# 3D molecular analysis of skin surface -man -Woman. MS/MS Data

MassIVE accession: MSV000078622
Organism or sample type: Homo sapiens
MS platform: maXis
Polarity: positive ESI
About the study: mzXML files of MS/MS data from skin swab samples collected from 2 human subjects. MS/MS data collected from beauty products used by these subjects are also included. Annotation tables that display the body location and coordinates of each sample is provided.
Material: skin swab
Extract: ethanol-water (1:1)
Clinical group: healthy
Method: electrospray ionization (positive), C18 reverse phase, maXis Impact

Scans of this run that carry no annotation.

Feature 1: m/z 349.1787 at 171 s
185.0820 = 999
211.0745 = 328
186.0871 = 268
114.1439 = 236
154.0589 = 236
225.1614 = 196
329.1073 = 196
311.1294 = 192
125.0859 = 188
155.0773 = 188
226.0822 = 188
127.0412 = 184
223.0579 = 184
347.1783 = 180

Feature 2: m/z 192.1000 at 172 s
192.0989 = 999
139.1340 = 601
151.0857 = 526
111.1109 = 505
122.0528 = 505
149.0839 = 483
187.0454 = 419
175.0731 = 365
121.0981 = 354
166.9813 = 354
172.1308 = 354
190.1230 = 311
159.2015 = 269
136.0756 = 107

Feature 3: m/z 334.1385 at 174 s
167.0708 = 999
137.0643 = 483
201.1431 = 442
272.0994 = 442
315.1151 = 442
243.0991 = 393
283.1553 = 385
304.1133 = 385
188.0678 = 377
251.0988 = 377
311.7444 = 377
126.9920 = 352
138.0656 = 344
149.0590 = 336

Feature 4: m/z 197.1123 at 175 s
123.0487 = 999
138.1030 = 980
135.0791 = 961
195.1255 = 903
181.0835 = 788
172.1387 = 730
188.0212 = 730
159.1388 = 711
151.0344 = 692
109.0416 = 653
177.0115 = 653
176.9638 = 634
195.1005 = 557
119.9641 = 442

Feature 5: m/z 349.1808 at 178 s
211.0689 = 999
217.1147 = 621
338.9763 = 588
104.0801 = 522
167.0637 = 500
347.1824 = 488
189.0405 = 477
215.1277 = 455
251.1050 = 444
139.0425 = 400
289.0229 = 389
185.0771 = 355
193.0846 = 355
203.0700 = 344

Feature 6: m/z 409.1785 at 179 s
409.1832 = 999
307.2380 = 485
367.1157 = 485
317.0060 = 476
210.0984 = 438
316.0747 = 400
280.0492 = 390
124.0398 = 380
157.0292 = 380
388.8171 = 380
249.1094 = 361
265.0962 = 361
370.2609 = 352
407.1601 = 342

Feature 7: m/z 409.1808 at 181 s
218.1391 = 999
385.1171 = 958
250.1439 = 916
396.4006 = 874
278.1490 = 854
391.3368 = 791
261.1059 = 770
359.1849 = 770
148.0601 = 749
202.9792 = 749
358.8568 = 729
212.0560 = 708
360.2456 = 687
387.2331 = 687

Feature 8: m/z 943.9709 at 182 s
289.0465 = 999
378.0142 = 766
731.1566 = 766
824.1886 = 766
197.0904 = 749
284.1541 = 749
625.2009 = 733
423.1259 = 699
483.1701 = 649
398.6506 = 616
655.1927 = 616
942.3246 = 599
353.1974 = 583
579.0805 = 566

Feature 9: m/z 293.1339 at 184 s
293.1378 = 999
253.1055 = 500
187.0536 = 482
115.0389 = 428
241.0677 = 428
276.1923 = 419
219.1133 = 410
271.0597 = 410
168.9573 = 392
239.1155 = 392
97.9674 = 375
181.0808 = 366
291.1145 = 366
182.1107 = 357

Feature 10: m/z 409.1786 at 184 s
409.1813 = 999
319.0682 = 510
234.0764 = 500
209.0870 = 489
339.0826 = 489
195.0309 = 456
203.0583 = 445
236.0415 = 434
371.1576 = 434
339.2255 = 423
407.2408 = 413
323.2341 = 402
391.1400 = 402
267.1156 = 391

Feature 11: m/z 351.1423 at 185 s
351.1389 = 999
258.0372 = 677
209.0266 = 572
317.1867 = 500
288.9353 = 479
313.0728 = 468
349.2742 = 458
113.0579 = 437
104.9653 = 416
209.0784 = 416
313.1656 = 395
329.1112 = 375
349.1767 = 375
281.1560 = 354

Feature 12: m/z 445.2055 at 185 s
265.1438 = 999
266.1505 = 315
201.1248 = 224
247.1291 = 217
402.2118 = 214
283.0953 = 196
111.0481 = 193
119.0873 = 186
172.0892 = 186
349.0135 = 182
443.2554 = 182
147.0763 = 179
123.0819 = 175
124.9882 = 165

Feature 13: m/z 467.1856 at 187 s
467.1853 = 999
299.1361 = 184
283.1436 = 181
195.0757 = 178
359.0837 = 168
386.1145 = 168
401.2824 = 165
235.0674 = 162
403.1825 = 162
129.9066 = 158
281.1398 = 155
277.1064 = 145
334.6629 = 139
345.2202 = 139

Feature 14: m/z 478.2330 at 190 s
414.6807 = 999
393.1385 = 742
265.0833 = 714
267.1544 = 699
263.1232 = 685
251.1304 = 671
265.2519 = 671
297.1460 = 671
455.1093 = 657
147.0448 = 628
265.1384 = 628
97.0280 = 614
474.7160 = 614
278.3100 = 600

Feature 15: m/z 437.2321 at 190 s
437.2365 = 999
239.1248 = 451
421.0643 = 246
184.9879 = 242
251.1209 = 228
379.2383 = 209
181.0433 = 195
309.0760 = 195
346.1190 = 195
361.2477 = 195
265.1125 = 186
412.1433 = 186
305.0547 = 172
154.8223 = 163

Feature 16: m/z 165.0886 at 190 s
109.0554 = 999
146.0618 = 910
110.0582 = 856
149.1059 = 749
107.0452 = 714
165.0891 = 714
120.0753 = 678
104.0558 = 642
139.9876 = 624
120.0972 = 500

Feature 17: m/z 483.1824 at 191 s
483.1848 = 999
241.1542 = 296
429.0906 = 296
480.1622 = 296
286.0632 = 291
181.0487 = 285
339.1230 = 280
145.0604 = 269
267.1678 = 269
225.0871 = 263
319.0896 = 258
199.0541 = 252
251.1272 = 252
137.0600 = 247

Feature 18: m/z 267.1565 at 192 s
267.1549 = 999
249.1124 = 292
265.1405 = 282
149.0912 = 147
109.0291 = 111
204.0866 = 88
231.1320 = 88
257.0885 = 88
186.0342 = 87
194.0677 = 87
231.1047 = 85
116.0594 = 82
129.0164 = 80
187.0917 = 80

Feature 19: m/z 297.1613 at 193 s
295.1573 = 999
226.8372 = 763
221.1124 = 749
195.0977 = 736
258.2660 = 696
128.9870 = 670
156.0431 = 644
132.0521 = 604
279.1483 = 604
128.0596 = 591
226.0821 = 591
244.2175 = 591
211.0862 = 578
295.0978 = 578

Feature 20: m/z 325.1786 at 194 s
285.2796 = 999
323.1468 = 497
204.8153 = 278
175.0350 = 260
104.9266 = 255
305.0791 = 255
297.2216 = 246
314.0823 = 246
289.1442 = 242
265.1547 = 233
209.0584 = 224
249.0625 = 224
305.1660 = 224
239.9535 = 201

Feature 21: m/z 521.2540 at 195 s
521.2551 = 999
399.1519 = 223
97.9891 = 199
238.9648 = 199
408.1208 = 196
239.1464 = 189
231.0837 = 179
263.0749 = 179
472.1697 = 175
265.0640 = 165
411.7234 = 165
210.9996 = 161
211.0777 = 161
343.1743 = 161

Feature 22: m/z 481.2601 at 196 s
137.0669 = 999
310.0922 = 612
161.0528 = 509
138.0984 = 500
379.1841 = 500
127.0729 = 490
265.0834 = 490
210.0611 = 471
239.1587 = 471
456.2354 = 471
127.0056 = 462
196.0386 = 452
394.1534 = 452
136.0780 = 443

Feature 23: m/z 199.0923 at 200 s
199.0918 = 999
119.0872 = 420
157.9960 = 362
155.1122 = 340
161.0755 = 340
153.9617 = 333
179.1044 = 319
181.1157 = 290
137.0223 = 282
156.1352 = 275
159.9710 = 275
121.0960 = 268
125.0594 = 268
146.0594 = 253

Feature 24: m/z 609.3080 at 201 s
609.3118 = 999
606.3548 = 500
366.1593 = 434
259.0454 = 427
279.1474 = 322
261.1060 = 309
443.1641 = 302
606.2194 = 302
371.0389 = 296
156.0382 = 283
295.1081 = 283
110.9725 = 276
336.9786 = 270
143.0324 = 263

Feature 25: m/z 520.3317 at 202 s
189.0899 = 999
503.2879 = 683
426.1725 = 547
265.0963 = 515
518.1981 = 505
194.0677 = 473
267.1645 = 473
292.0900 = 473
307.1056 = 463
219.0989 = 442
231.0564 = 442
517.2590 = 442
354.7741 = 421
235.1404 = 400

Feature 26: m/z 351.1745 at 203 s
351.1750 = 999
349.1791 = 725
178.0590 = 548
103.0552 = 513
285.1414 = 504
239.0970 = 486
349.1869 = 416
291.2401 = 407
347.3159 = 407
253.0706 = 389
172.1413 = 362
153.0591 = 327
311.3087 = 327
125.0615 = 300

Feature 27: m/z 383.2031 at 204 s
383.2033 = 999
381.1742 = 277
306.3630 = 253
318.1622 = 253
227.1730 = 244
274.7420 = 229
306.1505 = 229
335.1869 = 229
178.0775 = 225
165.0938 = 220
121.9692 = 210
323.0660 = 210
381.1047 = 210
365.2000 = 205

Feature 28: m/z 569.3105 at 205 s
569.3108 = 999
268.1641 = 470
180.0164 = 453
271.9680 = 445
212.0879 = 437
124.9747 = 420
173.0565 = 411
453.2047 = 411
341.7155 = 403
182.0489 = 378
219.0779 = 378
307.1487 = 369
339.1742 = 361
177.0485 = 344

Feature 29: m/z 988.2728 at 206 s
505.1313 = 999
491.0816 = 601
506.1299 = 495
710.1647 = 495
507.1339 = 456
166.1440 = 427
533.1406 = 427
217.0529 = 417
369.0403 = 417
173.1246 = 407
220.0777 = 407
895.3073 = 407
895.3848 = 388
944.1954 = 388

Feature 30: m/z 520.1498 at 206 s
267.1571 = 999
265.1561 = 619
510.4777 = 608
225.1169 = 586
491.1258 = 543
307.1160 = 532
489.1165 = 532
123.0067 = 521
255.1551 = 510
125.0972 = 500
481.3083 = 500
249.0987 = 488
347.1824 = 478
479.2670 = 467

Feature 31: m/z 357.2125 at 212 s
357.2131 = 999
197.1324 = 897
217.1057 = 820
241.1387 = 730
318.0842 = 730
141.0067 = 717
348.0916 = 717
317.0769 = 679
83.9865 = 640
155.0651 = 628
325.1407 = 628
227.1801 = 615
131.0864 = 602
349.6815 = 602

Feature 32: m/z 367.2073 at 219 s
367.2095 = 999
365.2070 = 423
365.1903 = 397
333.2068 = 301
254.8462 = 270
293.1685 = 257
337.1714 = 257
208.0805 = 209
237.1063 = 209
161.1306 = 205
113.0640 = 201
255.1672 = 201
267.1671 = 201
309.1670 = 196

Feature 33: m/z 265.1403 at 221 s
265.1409 = 999
209.1182 = 129
263.1262 = 73
249.1539 = 72
133.0303 = 57
150.1405 = 57
231.1322 = 56
165.0936 = 51
163.1125 = 48
202.7607 = 48
210.1212 = 47
191.1097 = 46
250.1941 = 46
181.1341 = 45

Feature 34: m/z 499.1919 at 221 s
499.1950 = 999
497.2087 = 339
436.2562 = 229
153.0667 = 220
434.1718 = 220
166.0899 = 216
280.0555 = 216
300.1586 = 216
313.0984 = 216
125.0641 = 203
131.0839 = 199
182.8229 = 199
358.1141 = 195
422.2079 = 190

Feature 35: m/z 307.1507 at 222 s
307.1505 = 999
305.1264 = 87
109.0643 = 64
144.9140 = 63
277.1653 = 61
195.0836 = 59
204.1092 = 59
153.0368 = 54
273.1802 = 54
193.0816 = 52
197.1378 = 52
264.1472 = 51
165.0936 = 50
259.1796 = 49

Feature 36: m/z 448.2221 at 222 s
448.2232 = 999
440.1227 = 293
341.2333 = 288
393.1852 = 277
446.2472 = 261
446.2021 = 256
318.1655 = 251
394.1132 = 251
445.7524 = 251
290.0658 = 241
340.1786 = 235
394.2476 = 235
404.2253 = 235
212.7578 = 230

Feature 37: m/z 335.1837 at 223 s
335.1798 = 999
332.8731 = 360
333.1731 = 353
145.9942 = 335
205.0970 = 335
300.1483 = 335
107.0822 = 311
251.1205 = 305
301.1698 = 305
234.7618 = 299
264.2120 = 292
332.9240 = 292
244.9861 = 286
258.1137 = 286

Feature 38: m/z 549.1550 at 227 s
549.1533 = 999
233.0798 = 543
365.1474 = 441
274.9959 = 411
153.0639 = 404
147.8252 = 397
337.1078 = 397
343.0925 = 375
133.0694 = 360
454.1114 = 360
503.5978 = 353
183.1003 = 338
409.1863 = 338
436.2355 = 338

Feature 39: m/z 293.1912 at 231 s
212.0974 = 999
211.1251 = 580
202.1253 = 574
209.1042 = 446
250.0902 = 432
215.0313 = 412
233.0877 = 392
193.1233 = 358
271.7021 = 351
274.1122 = 351
241.2128 = 344
277.1816 = 344
145.0675 = 338
207.1231 = 331

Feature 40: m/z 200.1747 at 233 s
183.1488 = 999
164.0163 = 283
152.0339 = 241
183.1295 = 229
184.1476 = 208
183.1003 = 196
140.1053 = 179
156.1349 = 179
194.1341 = 179
95.0831 = 171
157.1489 = 171
155.0625 = 166
156.1549 = 166
198.1452 = 162

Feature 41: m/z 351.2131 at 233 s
351.2145 = 999
349.1674 = 116
349.1965 = 105
317.2047 = 86
173.0854 = 73
167.0741 = 62
245.8783 = 56
336.1937 = 56
169.0661 = 52
277.1492 = 52
217.1293 = 50
288.0597 = 50
256.0876 = 49
327.1106 = 49

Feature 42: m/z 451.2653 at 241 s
451.2689 = 999
449.2126 = 565
249.1474 = 510
449.2606 = 500
433.2507 = 348
335.1873 = 320
324.8643 = 310
284.1042 = 293
270.0646 = 282
417.3318 = 282
394.2567 = 277
396.3536 = 271
323.0842 = 266
434.3553 = 266

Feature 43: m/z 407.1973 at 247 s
405.2418 = 999
405.1900 = 688
151.0355 = 548
307.1089 = 548
165.0733 = 526
193.9928 = 516
113.0621 = 505
280.1657 = 505
307.1542 = 494
293.0839 = 473
385.1289 = 462
225.0690 = 451
293.1589 = 451
328.1334 = 451

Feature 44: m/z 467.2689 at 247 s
465.2473 = 999
125.8775 = 358
151.1812 = 358
465.5024 = 358
230.1828 = 333
353.1039 = 333
251.0860 = 302
239.0846 = 289
371.1997 = 289
376.0895 = 289
212.0444 = 283
288.1370 = 283
293.0703 = 283
234.0763 = 277

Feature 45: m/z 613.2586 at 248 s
441.1543 = 999
297.1736 = 345
566.3259 = 330
277.1758 = 304
611.3384 = 304
145.0988 = 288
195.1034 = 278
403.8259 = 273
283.1757 = 268
585.3243 = 268
389.1472 = 263
106.0714 = 258
362.1752 = 252
140.9832 = 247

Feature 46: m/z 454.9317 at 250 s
453.2371 = 999
453.2765 = 701
452.2631 = 464
207.7856 = 381
133.0857 = 342
293.1792 = 287
368.9298 = 281
188.1006 = 270
393.2532 = 270
265.0836 = 265
337.1287 = 260
177.1034 = 254
437.2500 = 254
444.9512 = 254

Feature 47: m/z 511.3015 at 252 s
511.2951 = 999
509.3110 = 483
181.1183 = 293
291.1553 = 251
509.2525 = 246
342.1904 = 232
146.1002 = 228
505.0600 = 218
505.9410 = 218
418.0230 = 214
268.1055 = 209
493.2365 = 205
504.9527 = 205
303.1180 = 200

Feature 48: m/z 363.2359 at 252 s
183.0493 = 999
354.1296 = 597
169.0867 = 576
357.1135 = 515
307.1614 = 505
310.9753 = 494
137.0618 = 484
215.0665 = 463
218.1510 = 463
227.0891 = 463
205.1258 = 453
243.0991 = 453
326.1069 = 453
361.6525 = 453

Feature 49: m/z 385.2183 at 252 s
155.0701 = 999
383.2127 = 999
385.2168 = 638
369.1336 = 590
382.1391 = 561
336.1059 = 542
121.0632 = 533
133.0810 = 476
323.0804 = 476
363.1643 = 447
256.0525 = 438
366.2278 = 438
165.0683 = 428
235.0214 = 428

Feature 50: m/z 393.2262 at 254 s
393.2301 = 999
391.1793 = 465
391.2159 = 349
251.1334 = 312
390.9353 = 291
193.8154 = 264
233.7811 = 264
293.1657 = 259
209.1158 = 243
265.1577 = 243
263.0456 = 238
375.2062 = 238
355.2427 = 227
179.0962 = 222

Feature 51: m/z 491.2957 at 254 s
489.2524 = 999
220.9200 = 885
181.0673 = 856
296.1894 = 856
287.1716 = 828
350.3305 = 813
125.8819 = 799
105.0672 = 785
461.1241 = 771
355.1564 = 756
142.0983 = 742
311.1928 = 728
199.1241 = 714
264.1087 = 699

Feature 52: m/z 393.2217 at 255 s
393.2185 = 999
391.2072 = 986
175.0732 = 361
282.1483 = 361
331.2017 = 342
364.1398 = 342
267.1548 = 335
373.1967 = 322
307.1022 = 309
175.1075 = 303
251.1245 = 303
377.2332 = 303
273.1544 = 297
379.1724 = 297

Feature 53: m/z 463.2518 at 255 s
463.2454 = 999
461.2448 = 371
105.0714 = 287
113.9507 = 287
98.9707 = 262
217.1146 = 252
323.8250 = 247
83.8827 = 242
312.1242 = 242
183.1005 = 237
107.0514 = 232
255.0694 = 232
355.2092 = 232
323.1091 = 228

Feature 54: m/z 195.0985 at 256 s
195.0993 = 999
147.0858 = 360
193.1262 = 360
193.0819 = 351
174.1291 = 306
141.0871 = 288
147.0448 = 171

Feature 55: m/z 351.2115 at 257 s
351.2136 = 999
349.2001 = 128
349.1588 = 75
223.8435 = 32
139.9805 = 30
278.1871 = 29
306.8962 = 28
254.1229 = 27
331.0602 = 27
333.3347 = 26
203.7598 = 23
155.9014 = 23
285.0709 = 23
344.2773 = 23

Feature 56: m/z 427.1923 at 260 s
427.1936 = 999
425.2130 = 981
425.2741 = 493
407.2223 = 361
119.0872 = 355
175.0416 = 319
359.0719 = 313
109.1143 = 307
309.9863 = 307
127.1132 = 289
267.1677 = 289
277.1126 = 283
293.1999 = 283
390.2431 = 277

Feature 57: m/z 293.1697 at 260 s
293.1676 = 999
262.1974 = 450
181.1290 = 427
209.1125 = 420
193.1676 = 397
97.0672 = 389
227.9537 = 366
291.0737 = 359
161.1411 = 336
291.2096 = 328
260.0811 = 313
271.8860 = 313
165.1322 = 297
273.2135 = 297

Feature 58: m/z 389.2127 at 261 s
389.2110 = 999
373.2185 = 549
217.1419 = 198
357.3768 = 153
311.2421 = 142
231.1202 = 137
131.0545 = 134
235.0763 = 134
125.0972 = 129
205.1657 = 129
148.0578 = 126
215.0606 = 126
232.0892 = 126
233.0757 = 126

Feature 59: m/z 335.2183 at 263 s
335.2178 = 999
228.7930 = 244
255.1012 = 219
287.1254 = 198
137.0596 = 194
243.0868 = 194
278.1740 = 190
291.0604 = 190
265.0931 = 173
176.0702 = 169
277.1769 = 169
303.9642 = 164
257.1494 = 160
289.2838 = 160

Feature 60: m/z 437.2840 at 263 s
437.2810 = 999
435.2374 = 618
127.0796 = 311
435.1824 = 278
401.2423 = 240
415.0011 = 240
401.1267 = 207
249.0939 = 203
434.2569 = 203
177.0487 = 187
205.0860 = 187
165.0939 = 178
395.1419 = 178
421.2482 = 178

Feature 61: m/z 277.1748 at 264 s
277.1766 = 999
171.1219 = 468
147.0497 = 421
149.1351 = 406
222.0902 = 382
172.1075 = 367
229.0791 = 359
211.9825 = 351
94.9397 = 328
179.0697 = 320
115.9673 = 312
165.0914 = 304
275.1443 = 297
259.1672 = 289

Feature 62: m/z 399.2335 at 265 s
399.2332 = 999
295.1219 = 476
335.2200 = 421
119.0829 = 414
381.1322 = 382
291.1690 = 359
291.2029 = 359
132.9915 = 351
198.0950 = 351
221.0858 = 343
345.1016 = 343
205.0803 = 336
397.2240 = 336
182.1269 = 328

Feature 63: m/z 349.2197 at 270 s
347.1835 = 999
127.1064 = 704
243.0462 = 704
333.3965 = 679
223.1184 = 666
141.0918 = 653
345.1123 = 653
305.1761 = 641
292.1578 = 628
190.0900 = 615
246.1496 = 589
151.1493 = 576
269.1852 = 576
275.1875 = 576

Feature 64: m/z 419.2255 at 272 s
383.2061 = 999
401.2133 = 679
245.1401 = 610
417.2173 = 610
227.1215 = 526
417.1664 = 450
157.0914 = 420
279.0772 = 420
332.0928 = 412
231.1254 = 381
261.1057 = 381
228.0947 = 359
419.2316 = 359
232.1223 = 351

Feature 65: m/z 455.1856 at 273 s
455.1881 = 999
453.2055 = 107
227.1249 = 79
180.0777 = 75
285.2724 = 75
368.1153 = 75
430.4105 = 73
129.0706 = 71
222.8529 = 71
279.6927 = 71
263.0745 = 66
335.0483 = 66
261.1128 = 65
327.1266 = 65

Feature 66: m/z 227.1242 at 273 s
227.1259 = 999
203.1124 = 151
109.1020 = 148
208.1297 = 148
209.1157 = 148
207.1402 = 137
138.1240 = 130
208.9056 = 127
225.1436 = 127
127.0772 = 117
120.0251 = 113
181.1262 = 106
211.9139 = 69
225.1645 = 55

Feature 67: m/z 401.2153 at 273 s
401.2189 = 999
302.1448 = 265
372.2011 = 265
217.1407 = 255
399.2866 = 255
313.1585 = 245
221.1181 = 240
304.9049 = 240
339.2070 = 230
249.1847 = 225
292.0285 = 225
243.1361 = 220
135.0351 = 215
149.0109 = 210

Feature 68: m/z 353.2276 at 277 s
353.2253 = 999
351.2189 = 376
109.0769 = 224
180.0458 = 224
313.7965 = 224
119.0937 = 216
292.1069 = 212
275.2042 = 200
337.1978 = 200
205.0688 = 192
280.0492 = 192
308.2541 = 192
260.9548 = 188
235.1626 = 180

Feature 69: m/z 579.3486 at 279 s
577.3310 = 999
579.3427 = 981
563.2782 = 421
336.6865 = 375
575.8958 = 375
512.0847 = 364
393.9875 = 352
151.0835 = 335
255.2475 = 323
572.9192 = 323
454.7062 = 318
244.0622 = 312
107.0906 = 306
196.1390 = 306

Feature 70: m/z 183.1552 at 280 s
183.1515 = 999
156.1369 = 487
136.0734 = 246
85.8685 = 226
181.0863 = 226
133.0696 = 207
117.0630 = 197
95.0464 = 172
181.1264 = 172
118.9418 = 157
141.9585 = 138
167.7901 = 25

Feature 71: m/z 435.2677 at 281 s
435.2702 = 999
433.2502 = 537
302.7055 = 216
226.0913 = 212
301.1631 = 209
259.0676 = 201
243.0648 = 190
209.0812 = 179
293.1383 = 175
417.1707 = 175
197.1379 = 171
355.2179 = 171
376.1473 = 171
173.1061 = 168

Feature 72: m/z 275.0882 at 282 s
275.0867 = 999
173.1295 = 289
138.0583 = 273
141.1389 = 231
215.1157 = 221
241.0919 = 216
237.1739 = 210
191.1037 = 200
205.9843 = 200
214.1185 = 195
273.1702 = 189
225.9653 = 63
114.0971 = 32
248.2490 = 26

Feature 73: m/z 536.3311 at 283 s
533.3066 = 999
252.1275 = 858
307.1732 = 781
532.7767 = 755
407.4727 = 743
285.8136 = 730
234.1064 = 679
533.2546 = 679
419.1909 = 666
371.1800 = 653
292.1608 = 640
515.3178 = 628
165.1344 = 614
345.1710 = 602

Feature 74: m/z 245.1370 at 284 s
103.0551 = 999
185.0471 = 999
109.0664 = 979
161.1004 = 959
168.9906 = 879
225.1467 = 819
226.1509 = 819
207.1114 = 799
189.1114 = 759
245.1349 = 659
142.0128 = 599
216.1416 = 380
135.1252 = 360
133.1129 = 260

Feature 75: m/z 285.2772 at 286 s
285.2783 = 999
274.1153 = 531
115.8492 = 492
180.1497 = 398
247.1966 = 390
275.1113 = 343
268.1084 = 328
243.0770 = 320
135.1159 = 312
160.0617 = 312
243.2384 = 304
200.0238 = 297
245.1106 = 297
247.1684 = 281

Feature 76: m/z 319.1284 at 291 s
317.1690 = 999
319.1311 = 598
238.0333 = 393
137.0665 = 315
209.1475 = 315
303.2322 = 307
98.0620 = 299
104.1088 = 299
109.0623 = 291
259.0965 = 291
301.2116 = 291
157.1165 = 268
228.0979 = 268
177.1916 = 252

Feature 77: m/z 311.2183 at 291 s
275.1975 = 999
180.9281 = 441
293.2120 = 427
123.0774 = 365
276.1889 = 324
149.0985 = 317
277.2186 = 317
229.1934 = 310
294.2057 = 310
151.1176 = 303
179.1096 = 303
309.2123 = 303
265.1415 = 289
295.0738 = 289

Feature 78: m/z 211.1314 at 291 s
211.1302 = 999
209.1148 = 536
197.2162 = 496
209.1490 = 496
149.0645 = 464
105.0334 = 416
177.0565 = 408
172.8497 = 392
202.0955 = 392
157.0816 = 360
186.0505 = 360
193.1233 = 336
149.0985 = 328
199.2394 = 272

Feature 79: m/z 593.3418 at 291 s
593.3391 = 999
297.1458 = 432
591.3165 = 402
575.3413 = 341
251.1429 = 335
347.1193 = 329
525.1378 = 329
379.1901 = 311
403.1619 = 311
368.2148 = 305
591.7892 = 305
139.0707 = 292
376.2711 = 292
163.0339 = 286

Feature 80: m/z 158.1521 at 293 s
158.1549 = 999
97.9654 = 543
141.9513 = 259
126.9539 = 228
102.0937 = 207

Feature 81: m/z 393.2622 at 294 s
391.2305 = 999
393.2639 = 740
377.2483 = 464
241.0487 = 437
348.6785 = 437
265.0757 = 428
109.1018 = 419
107.0864 = 401
279.1838 = 401
343.1813 = 401
131.0866 = 393
141.0989 = 384
285.1852 = 384
180.1152 = 375

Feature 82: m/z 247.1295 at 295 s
247.1311 = 999
175.1602 = 188
217.1439 = 167
131.0044 = 147
177.0725 = 147
205.1391 = 147
209.1476 = 147
212.1431 = 147
210.0409 = 139
155.0404 = 127
202.9850 = 124
91.0532 = 118
199.0682 = 118
151.0688 = 113

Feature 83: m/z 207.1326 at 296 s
205.1325 = 999
207.1297 = 834
147.0400 = 467
205.0917 = 440
125.9894 = 412
177.0619 = 394
178.0697 = 376
88.0212 = 266
189.1392 = 257
149.8237 = 211
150.9954 = 128

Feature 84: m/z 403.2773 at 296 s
226.2158 = 999
227.2179 = 307
270.2440 = 205
181.2228 = 108
375.7540 = 86
135.0537 = 80
401.1574 = 79
229.1543 = 76
142.9490 = 73
139.0871 = 70
361.1417 = 70
135.0791 = 67
228.2213 = 66
284.2013 = 64

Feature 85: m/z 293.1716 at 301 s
147.0808 = 999
210.1183 = 886
203.1861 = 867
291.1483 = 792
105.0712 = 754
176.1517 = 716
235.1291 = 660
275.2092 = 660
183.0814 = 641
177.0854 = 622
209.9482 = 603
155.1071 = 565
160.1294 = 565
183.1003 = 565

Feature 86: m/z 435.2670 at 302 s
435.2685 = 999
433.2565 = 294
433.2237 = 175
365.2852 = 126
432.2447 = 108
108.0544 = 102
125.0881 = 100
222.1581 = 100
295.1420 = 100
273.1672 = 99
361.1905 = 99
227.0559 = 97
317.1688 = 95
377.1438 = 91

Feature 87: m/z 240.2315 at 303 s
240.2320 = 999
121.1047 = 443
221.1507 = 362
135.0814 = 354
199.0933 = 346
221.0057 = 306
163.0741 = 298
204.1008 = 298
225.1376 = 290
227.0499 = 274
137.0664 = 234
175.9775 = 145

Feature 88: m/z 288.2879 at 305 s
288.2891 = 999
106.0918 = 117
184.0010 = 105
227.1580 = 102
217.0675 = 96
137.8435 = 92
116.0551 = 86
239.2077 = 86
271.1185 = 86
108.8837 = 84
229.1211 = 84
286.1708 = 82
148.9284 = 76
183.0735 = 76

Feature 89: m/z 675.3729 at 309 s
675.3794 = 999
672.3402 = 747
655.3447 = 644
125.9312 = 588
267.1581 = 532
121.1267 = 523
654.7145 = 504
353.2052 = 495
317.1834 = 486
435.3055 = 458
522.0867 = 458
257.2451 = 448
633.9808 = 448
580.5380 = 420

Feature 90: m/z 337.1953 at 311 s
335.2171 = 999
337.1964 = 740
335.1823 = 639
228.0799 = 232
224.1026 = 215
217.0851 = 206
238.9800 = 206
223.1294 = 197
221.0679 = 193
335.1495 = 188
209.0820 = 184
319.8900 = 171
210.1821 = 149
318.2191 = 149

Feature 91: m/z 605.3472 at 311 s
605.3528 = 999
417.2432 = 723
569.3370 = 659
603.3404 = 617
574.4346 = 574
202.9991 = 563
585.3189 = 563
603.3937 = 563
245.1431 = 553
591.3970 = 542
507.3122 = 531
587.3865 = 521
421.2193 = 500
171.1426 = 489
